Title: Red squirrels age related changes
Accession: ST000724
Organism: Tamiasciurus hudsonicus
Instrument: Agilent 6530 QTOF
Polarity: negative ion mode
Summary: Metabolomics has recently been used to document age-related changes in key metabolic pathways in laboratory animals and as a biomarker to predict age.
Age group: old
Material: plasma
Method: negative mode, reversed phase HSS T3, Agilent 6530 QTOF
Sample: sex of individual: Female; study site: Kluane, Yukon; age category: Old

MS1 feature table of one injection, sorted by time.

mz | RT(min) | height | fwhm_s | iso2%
204.983 | 0.77 | 2.4e3 | 4 | -
234.859 | 0.77 | 1.5e3 | 7 | -
154.917 | 0.78 | 3.9e3 | 9 | -
88.987 | 0.78 | 2.5e3 | 15 | -
226.967 | 0.78 | 1.7e3 | 6 | -
180.061 | 0.78 | 1.2e3 | 4 | -
151.006 | 0.79 | 4.1e3 | 3 | -
102.956 | 0.79 | 2.4e3 | 4 | -
289.063 | 0.79 | 1.7e3 | 6 | -
156.915 | 0.79 | 1.7e3 | 8 | -
207.048 | 0.80 | 4.0e3 | 5 | -
146.958 | 0.80 | 3.4e3 | 3 | -
252.957 | 0.80 | 2.0e3 | 4 | -
205.839 | 0.80 | 1.8e3 | 5 | -
207.836 | 0.80 | 1.6e3 | 5 | -
184.058 | 0.80 | 1.2e3 | 4 | -
148.042 | 0.81 | 4.6e3 | 5 | -
190.972 | 0.81 | 3.5e3 | 5 | -
288.921 | 0.81 | 2.2e3 | 6 | -
212.953 | 0.81 | 1.9e3 | 10 | -
154.997 | 0.82 | 3.1e3 | 3 | -
287.019 | 0.82 | 1.3e3 | 4 | -
197.016 | 0.82 | 1.2e3 | 2 | -
171.007 | 0.83 | 3.5e3 | 8 | -
134.015 | 0.83 | 2.7e3 | 6 | -
166.017 | 0.83 | 1.2e3 | 3 | -
213.888 | 0.83 | 4.3e3 | 3 | -
199.022 | 0.84 | 6.7e3 | 3 | -
371.010 | 0.85 | 2.7e3 | 5 | -
316.955 | 0.85 | 2.1e3 | 4 | -
593.191 | 0.85 | 1.4e3 | 8 | -
318.957 | 0.85 | 1.2e3 | 4 | -
431.140 | 0.86 | 3.5e3 | 8 | -
260.996 | 0.86 | 3.1e3 | 6 | -
164.835 | 0.86 | 1.9e3 | 18 | -
381.039 | 0.86 | 1.8e3 | 14 | -
326.986 | 0.86 | 1.6e3 | 4 | -
373.013 | 0.86 | 1.2e3 | 3 | -
193.070 | 0.87 | 2.9e3 | 8 | -
320.990 | 0.87 | 2.9e3 | 5 | -
425.066 | 0.87 | 2.1e3 | 5 | -
179.174 | 0.87 | 2.0e3 | 7 | -
247.044 | 0.87 | 1.9e3 | 5 | -
174.023 | 0.87 | 1.2e3 | 3 | -
315.038 | 0.88 | 1.3e3 | 3 | -
444.997 | 0.88 | 3.6e3 | 11 | -
231.957 | 0.88 | 3.1e3 | 4 | -
252.974 | 0.88 | 1.3e3 | 5 | -
306.936 | 0.88 | 1.2e3 | 9 | -
113.022 | 0.89 | 3.3e3 | 7 | -
221.015 | 0.89 | 3.0e3 | 9 | -
131.043 | 0.89 | 2.9e3 | 4 | -
359.071 | 0.89 | 2.8e3 | 3 | -
305.937 | 0.89 | 1.3e3 | 6 | -
221.069 | 0.89 | 1.2e3 | 4 | -
413.128 | 0.90 | 2.4e3 | 6 | -
243.963 | 0.90 | 1.9e3 | 6 | -
351.059 | 0.90 | 1.7e3 | 7 | -
308.097 | 0.91 | 7.3e3 | 5 | -
164.012 | 0.91 | 5.7e3 | 4 | -
187.991 | 0.91 | 3.4e3 | 5 | -
352.060 | 0.91 | 3.1e3 | 6 | -
298.008 | 0.91 | 2.3e3 | 5 | -
166.010 | 0.91 | 2.2e3 | 4 | -
351.055 | 0.91 | 1.6e3 | 6 | -
257.073 | 0.92 | 7.8e3 | 5 | -
372.104 | 0.92 | 6.3e3 | 6 | -
296.041 | 0.92 | 4.4e3 | 4 | -
247.985 | 0.92 | 4.3e3 | 5 | -
352.063 | 0.92 | 3.4e3 | 4 | -
318.031 | 0.92 | 1.9e3 | 4 | -
290.877 | 0.92 | 1.9e3 | 3 | -
361.071 | 0.92 | 1.2e3 | 4 | -
116.034 | 0.93 | 4.2e3 | 8 | -
264.071 | 0.93 | 3.2e3 | 8 | -
224.964 | 0.93 | 2.0e3 | 4 | -
355.071 | 0.93 | 1.2e3 | 4 | -
257.028 | 0.93 | 7.1e3 | 7 | -
280.060 | 0.93 | 3.7e3 | 2 | -
335.106 | 0.93 | 2.4e3 | 4 | -
346.047 | 0.93 | 1.3e3 | 7 | -
233.029 | 0.94 | 1.5e3 | 13 | -
203.027 | 0.95 | 3.6e3 | 7 | -
283.050 | 0.95 | 1.4e3 | 3 | -
314.067 | 0.95 | 1.4e3 | 6 | -
160.061 | 0.96 | 4.6e3 | 11 | -
127.036 | 0.96 | 3.2e3 | 10 | -
287.043 | 0.96 | 1.3e3 | 5 | -
404.097 | 0.97 | 2.2e3 | 8 | -
238.031 | 0.97 | 1.8e3 | 2 | -
232.976 | 0.97 | 1.7e3 | 10 | -
185.014 | 0.97 | 1.6e3 | 9 | -
260.057 | 0.97 | 1.3e3 | 5 | -
307.034 | 0.98 | 4.3e3 | 10 | -
292.081 | 0.98 | 4.1e3 | 12 | -
407.131 | 0.98 | 3.8e3 | 4 | 19
231.961 | 0.98 | 3.5e3 | 7 | -
275.074 | 0.98 | 3.0e3 | 5 | -
383.121 | 0.98 | 2.1e3 | 4 | -
232.972 | 0.98 | 1.9e3 | 11 | -
251.073 | 0.98 | 1.4e3 | 6 | -
521.125 | 0.98 | 1.4e3 | 4 | -
396.048 | 0.98 | 1.3e3 | 12 | -
174.041 | 0.98 | 4.0e3 | 5 | -
221.020 | 0.98 | 2.6e3 | 6 | -
575.182 | 0.98 | 2.5e3 | 4 | -
323.010 | 0.98 | 2.1e3 | 4 | -
331.086 | 0.98 | 2.0e3 | 5 | -
243.968 | 0.98 | 1.4e3 | 4 | -
316.096 | 0.98 | 1.2e3 | 3 | -
263.037 | 0.99 | 5.9e3 | 8 | -
188.054 | 0.99 | 5.1e3 | 6 | -
323.006 | 0.99 | 2.3e3 | 11 | -
223.081 | 0.99 | 1.5e3 | 4 | -
159.030 | 1.00 | 3.2e3 | 6 | -
146.046 | 1.01 | 2.6e3 | 3 | -
259.038 | 1.01 | 2.0e3 | 3 | -
136.993 | 1.02 | 4.4e3 | 4 | -
335.050 | 1.02 | 3.9e3 | 4 | -
245.063 | 1.02 | 1.6e3 | 7 | -
210.012 | 1.02 | 1.2e3 | 4 | -
205.037 | 1.03 | 7.6e3 | 4 | -
357.104 | 1.03 | 5.2e3 | 9 | -
379.088 | 1.03 | 3.4e3 | 14 | -
264.992 | 1.03 | 2.5e3 | 5 | -
224.979 | 1.03 | 2.4e3 | 6 | -
230.994 | 1.03 | 1.9e3 | 5 | -
365.037 | 1.03 | 1.8e3 | 5 | -
325.029 | 1.03 | 2.6e3 | 5 | -
359.060 | 1.03 | 2.6e3 | 8 | -
62.992 | 1.03 | 1.3e3 | 6 | -
88.988 | 1.03 | 1.3e3 | 22 | -
71.015 | 1.04 | 2.5e3 | 5 | -
111.009 | 1.04 | 2.2e3 | 5 | -
248.983 | 1.05 | 3.1e3 | 6 | -
310.969 | 1.06 | 2.0e3 | 7 | -
252.982 | 1.06 | 1.4e3 | 5 | -
247.044 | 1.08 | 4.3e3 | 5 | -
213.889 | 1.08 | 3.6e3 | 16 | -
162.838 | 1.08 | 3.6e3 | 16 | -
304.051 | 1.08 | 1.5e3 | 6 | -
215.886 | 1.08 | 2.3e3 | 16 | -
164.835 | 1.08 | 1.7e3 | 6 | -
216.908 | 1.08 | 1.4e3 | 12 | -
160.841 | 1.09 | 3.7e3 | 17 | -
305.038 | 1.09 | 3.5e3 | 5 | -
210.978 | 1.09 | 1.4e3 | 3 | -
169.043 | 1.10 | 2.3e3 | 4 | -
193.070 | 1.10 | 1.4e3 | 7 | -
264.071 | 1.11 | 1.8e3 | 5 | -
289.065 | 1.12 | 2.3e3 | 5 | -
280.050 | 1.12 | 2.1e3 | 4 | -
194.987 | 1.12 | 1.2e3 | 6 | -
238.033 | 1.13 | 2.2e3 | 4 | -
300.014 | 1.13 | 1.2e3 | 8 | -
164.947 | 1.14 | 2.2e3 | 19 | -
195.810 | 1.15 | 4.3e3 | 11 | -
197.807 | 1.17 | 5.6e3 | 11 | -
199.804 | 1.17 | 2.7e3 | 10 | -
236.967 | 1.18 | 2.7e3 | 5 | -
229.033 | 1.18 | 2.4e3 | 6 | -
185.008 | 1.18 | 2.0e3 | 9 | -
137.035 | 1.19 | 7.1e3 | 24 | -
277.860 | 1.19 | 1.9e3 | 6 | -
263.036 | 1.19 | 1.5e3 | 5 | -
279.857 | 1.20 | 1.7e3 | 6 | -
341.032 | 1.20 | 1.3e3 | 6 | -
167.002 | 1.21 | 4.4e3 | 4 | -
196.022 | 1.21 | 4.0e3 | 5 | -
185.993 | 1.22 | 5.0e3 | 6 | -
288.877 | 1.22 | 4.5e3 | 6 | 103
396.115 | 1.22 | 4.0e3 | 6 | -
247.984 | 1.22 | 3.4e3 | 7 | -
164.011 | 1.22 | 2.2e3 | 6 | -
257.075 | 1.22 | 2.2e3 | 5 | -
308.096 | 1.22 | 1.8e3 | 8 | -
187.991 | 1.22 | 1.8e3 | 8 | -
292.872 | 1.22 | 1.3e3 | 7 | -
331.088 | 1.22 | 1.2e3 | 5 | -
280.063 | 1.23 | 5.0e3 | 5 | -
302.049 | 1.23 | 1.8e3 | 5 | -
418.099 | 1.23 | 1.3e3 | 5 | -
372.104 | 1.23 | 4.9e3 | 6 | -
310.101 | 1.24 | 2.3e3 | 6 | -
386.088 | 1.24 | 1.6e3 | 4 | -
257.819 | 1.25 | 2.4e3 | 15 | -
255.822 | 1.25 | 2.3e3 | 16 | -
207.051 | 1.25 | 1.8e3 | 18 | -
207.048 | 1.26 | 1.5e3 | 7 | -
171.037 | 1.26 | 1.3e3 | 3 | -
155.014 | 1.27 | 1.9e3 | 8 | -
71.014 | 1.27 | 1.8e3 | 4 | -
193.016 | 1.27 | 1.6e3 | 7 | -
231.097 | 1.27 | 1.3e3 | 7 | -
187.005 | 1.28 | 2.7e3 | 10 | -
219.014 | 1.28 | 2.7e3 | 8 | -
171.040 | 1.28 | 1.7e3 | 5 | -
219.012 | 1.28 | 2.3e3 | 5 | -
248.992 | 1.28 | 2.2e3 | 5 | -
216.041 | 1.28 | 2.0e3 | 26 | -
210.983 | 1.28 | 1.3e3 | 4 | -
160.061 | 1.29 | 3.6e3 | 5 | -
270.974 | 1.29 | 2.7e3 | 8 | -
269.074 | 1.29 | 2.5e3 | 4 | -
263.039 | 1.29 | 2.4e3 | 12 | -
441.085 | 1.29 | 2.2e3 | 7 | -
169.045 | 1.29 | 1.3e3 | 6 | -
125.021 | 1.30 | 1.9e3 | 7 | -
291.036 | 1.30 | 1.9e3 | 4 | -
419.106 | 1.30 | 1.8e3 | 4 | -
395.094 | 1.31 | 2.1e3 | 6 | -
61.989 | 1.33 | 1.7e3 | 7 | -
360.127 | 1.33 | 1.6e3 | 5 | -
176.974 | 1.33 | 1.4e3 | 6 | -
129.020 | 1.33 | 1.2e3 | 5 | -
205.036 | 1.33 | 3.5e3 | 6 | -
385.098 | 1.33 | 3.4e3 | 4 | -
188.056 | 1.33 | 3.2e3 | 5 | -
292.079 | 1.33 | 3.0e3 | 8 | -
191.022 | 1.33 | 2.4e3 | 14 | -
218.043 | 1.33 | 1.5e3 | 5 | -
316.041 | 1.33 | 1.3e3 | 8 | -
73.030 | 1.34 | 7.3e3 | 5 | -
238.025 | 1.34 | 5.8e3 | 5 | 31
306.054 | 1.34 | 3.8e3 | 7 | -
385.102 | 1.34 | 3.3e3 | 6 | -
282.044 | 1.34 | 3.2e3 | 4 | -
216.043 | 1.34 | 3.1e3 | 6 | -
320.074 | 1.34 | 3.0e3 | 3 | -
407.083 | 1.34 | 2.6e3 | 7 | -
185.007 | 1.34 | 2.5e3 | 7 | -
236.969 | 1.34 | 2.4e3 | 8 | -
257.030 | 1.34 | 2.4e3 | 5 | -
159.029 | 1.34 | 2.3e3 | 7 | -
470.129 | 1.34 | 2.3e3 | 6 | -
174.976 | 1.35 | 4.3e3 | 14 | -
300.016 | 1.35 | 2.6e3 | 7 | -
342.057 | 1.35 | 2.5e3 | 4 | -
175.020 | 1.35 | 2.0e3 | 5 | -
136.991 | 1.36 | 3.3e3 | 5 | -
207.050 | 1.36 | 1.6e3 | 8 | -
230.996 | 1.38 | 1.5e3 | 7 | -
341.029 | 1.39 | 3.4e3 | 9 | -
311.049 | 1.39 | 2.0e3 | 4 | -
333.093 | 1.39 | 6.6e3 | 5 | -
511.142 | 1.39 | 3.7e3 | 5 | -
260.027 | 1.39 | 2.2e3 | 4 | -
374.154 | 1.40 | 1.3e3 | 3 | -
347.109 | 1.42 | 2.9e3 | 4 | -
222.989 | 1.44 | 3.4e3 | 12 | -
147.028 | 1.44 | 3.3e3 | 8 | -
208.974 | 1.44 | 1.3e3 | 7 | -
227.072 | 1.44 | 1.2e3 | 5 | -
215.044 | 1.45 | 6.9e3 | 4 | -
387.022 | 1.45 | 3.6e3 | 14 | -
263.046 | 1.45 | 3.0e3 | 4 | -
197.807 | 1.46 | 1.9e3 | 18 | -
130.050 | 1.47 | 6.3e3 | 10 | -
197.023 | 1.49 | 1.4e3 | 10 | -
312.109 | 1.49 | 3.6e3 | 6 | -
195.810 | 1.49 | 1.5e3 | 16 | -
164.835 | 1.50 | 4.2e3 | 28 | -
162.996 | 1.51 | 2.5e3 | 11 | -
204.087 | 1.52 | 3.9e3 | 11 | -
145.056 | 1.52 | 2.4e3 | 10 | -
139.014 | 1.52 | 1.9e3 | 9 | -
199.026 | 1.52 | 1.4e3 | 16 | -
158.846 | 1.52 | 1.2e3 | 18 | -
256.115 | 1.53 | 5.8e3 | 11 | -
283.101 | 1.53 | 2.5e3 | 13 | -
188.005 | 1.53 | 1.3e3 | 10 | -
160.998 | 1.54 | 6.8e3 | 12 | -
217.032 | 1.54 | 3.8e3 | 15 | -
389.185 | 1.54 | 2.6e3 | 5 | -
239.020 | 1.54 | 2.1e3 | 11 | -
290.932 | 1.54 | 1.8e3 | 13 | -
310.149 | 1.54 | 1.3e3 | 3 | -
385.100 | 1.54 | 1.3e3 | 5 | -
240.063 | 1.54 | 1.2e3 | 12 | -
393.102 | 1.54 | 5.8e3 | 16 | -
73.030 | 1.54 | 5.6e3 | 5 | -
231.046 | 1.54 | 2.4e3 | 10 | -
163.055 | 1.54 | 2.0e3 | 5 | -
292.926 | 1.54 | 1.8e3 | 15 | -
318.080 | 1.54 | 1.4e3 | 5 | -
297.056 | 1.54 | 1.2e3 | 10 | -
253.092 | 1.55 | 2.4e3 | 5 | -
191.019 | 1.55 | 1.9e3 | 3 | -
245.060 | 1.55 | 1.6e3 | 8 | -
115.039 | 1.56 | 2.7e3 | 6 | -
162.049 | 1.57 | 2.5e3 | 14 | -
163.057 | 1.57 | 1.9e3 | 5 | -
307.058 | 1.58 | 2.1e3 | 7 | -
359.098 | 1.58 | 1.7e3 | 4 | -
143.034 | 1.58 | 1.4e3 | 10 | -
174.077 | 1.59 | 2.6e3 | 9 | -
133.050 | 1.59 | 7.4e3 | 7 | -
131.089 | 1.59 | 3.8e3 | 10 | -
260.045 | 1.59 | 1.4e3 | 11 | -
265.045 | 1.60 | 2.5e3 | 8 | -
283.160 | 1.60 | 2.3e3 | 9 | -
351.076 | 1.60 | 1.2e3 | 12 | -
147.065 | 1.61 | 7.2e3 | 14 | -
257.957 | 1.61 | 2.2e3 | 12 | -
191.023 | 1.61 | 1.7e3 | 6 | -
226.074 | 1.61 | 1.6e3 | 12 | -
250.036 | 1.61 | 1.4e3 | 6 | -
361.106 | 1.61 | 1.3e3 | 9 | -
242.094 | 1.61 | 1.2e3 | 6 | -
188.047 | 1.62 | 2.8e3 | 11 | -
266.061 | 1.62 | 1.6e3 | 6 | -
462.239 | 1.62 | 1.4e3 | 5 | -
183.034 | 1.62 | 1.3e3 | 12 | -
175.061 | 1.62 | 1.2e3 | 10 | -
377.148 | 1.62 | 1.2e3 | 3 | -
475.166 | 1.62 | 1.2e3 | 5 | -
255.960 | 1.63 | 3.7e3 | 11 | -
205.036 | 1.63 | 2.8e3 | 6 | -
165.037 | 1.63 | 2.1e3 | 12 | -
420.149 | 1.63 | 1.9e3 | 9 | -
162.994 | 1.63 | 1.6e3 | 5 | -
159.030 | 1.63 | 1.3e3 | 11 | -
265.989 | 1.63 | 1.2e3 | 9 | -
330.070 | 1.63 | 1.2e3 | 8 | -
263.043 | 1.64 | 6.9e3 | 16 | 35
145.052 | 1.64 | 2.9e3 | 9 | -
177.075 | 1.64 | 1.5e3 | 14 | -
197.036 | 1.64 | 1.4e3 | 4 | -
151.011 | 1.64 | 1.2e3 | 5 | -
68.996 | 1.64 | 1.2e3 | 18 | -
187.028 | 1.69 | 1.4e3 | 3 | -
273.073 | 1.72 | 3.1e3 | 5 | -
145.054 | 1.72 | 1.2e3 | 11 | -
128.054 | 1.73 | 3.2e3 | 10 | -
227.068 | 1.74 | 1.3e3 | 8 | -
401.131 | 1.74 | 1.2e3 | 12 | -
227.904 | 1.78 | 2.0e3 | 10 | -
222.986 | 1.78 | 1.2e3 | 8 | -
229.068 | 1.80 | 1.3e3 | 8 | -
393.102 | 1.81 | 6.1e3 | 9 | -
475.168 | 1.82 | 1.9e3 | 5 | -
191.021 | 1.82 | 1.3e3 | 8 | -
219.078 | 1.84 | 2.6e3 | 10 | -
203.056 | 1.85 | 2.3e3 | 6 | -
326.035 | 1.85 | 1.6e3 | 20 | -
427.915 | 1.86 | 2.0e3 | 9 | -
677.091 | 1.86 | 1.6e3 | 9 | -
429.130 | 1.86 | 1.2e3 | 6 | -
593.112 | 1.87 | 7.6e3 | 6 | 41
282.084 | 1.87 | 7.6e3 | 7 | -
550.165 | 1.87 | 5.8e3 | 5 | -
357.102 | 1.87 | 4.3e3 | 11 | -
615.093 | 1.87 | 4.1e3 | 9 | 41
327.030 | 1.87 | 3.6e3 | 19 | -
818.245 | 1.87 | 2.7e3 | 3 | -
397.031 | 1.87 | 2.3e3 | 10 | -
318.062 | 1.87 | 1.8e3 | 10 | -
429.911 | 1.87 | 1.7e3 | 10 | -
619.106 | 1.87 | 1.6e3 | 5 | -
330.070 | 1.87 | 1.4e3 | 6 | -
847.197 | 1.88 | 5.6e3 | 4 | 10
387.022 | 1.88 | 5.2e3 | 17 | -
571.130 | 1.88 | 4.3e3 | 5 | 53
129.019 | 1.88 | 4.2e3 | 8 | -
586.141 | 1.88 | 3.3e3 | 5 | 43
625.121 | 1.88 | 3.1e3 | 6 | -
803.233 | 1.88 | 3.1e3 | 3 | -
655.103 | 1.88 | 1.9e3 | 6 | -
391.939 | 1.88 | 1.6e3 | 8 | -
413.000 | 1.88 | 1.4e3 | 10 | -
428.126 | 1.89 | 4.9e3 | 7 | -
403.048 | 1.89 | 2.7e3 | 16 | -
88.989 | 1.89 | 1.4e3 | 7 | -
197.056 | 1.90 | 2.1e3 | 5 | -
450.107 | 1.90 | 2.0e3 | 8 | -
393.018 | 1.91 | 1.3e3 | 33 | -
218.004 | 1.92 | 1.5e3 | 4 | -
255.822 | 1.93 | 3.1e3 | 9 | -
228.032 | 1.93 | 2.6e3 | 3 | -
285.915 | 1.93 | 2.2e3 | 9 | -
287.914 | 1.93 | 2.1e3 | 4 | -
320.885 | 1.93 | 1.2e3 | 4 | -
259.816 | 1.93 | 1.2e3 | 28 | -
207.051 | 1.94 | 1.8e3 | 11 | -
257.819 | 1.95 | 2.9e3 | 36 | -
197.808 | 1.97 | 1.3e3 | 14 | -
146.981 | 1.98 | 1.6e3 | 23 | -
180.972 | 1.98 | 1.3e3 | 25 | -
157.013 | 1.99 | 3.0e3 | 20 | -
225.061 | 1.99 | 1.5e3 | 31 | -
213.889 | 1.99 | 1.3e3 | 29 | -
164.944 | 2.01 | 2.2e3 | 8 | -
160.059 | 2.02 | 2.0e3 | 3 | -
210.076 | 2.05 | 3.1e3 | 7 | -
164.941 | 2.09 | 2.0e3 | 14 | -
131.035 | 2.11 | 4.2e3 | 10 | -
203.055 | 2.11 | 3.1e3 | 6 | -
145.051 | 2.14 | 7.5e3 | 6 | -
251.078 | 2.14 | 1.4e3 | 8 | -
429.126 | 2.14 | 2.1e3 | 5 | -
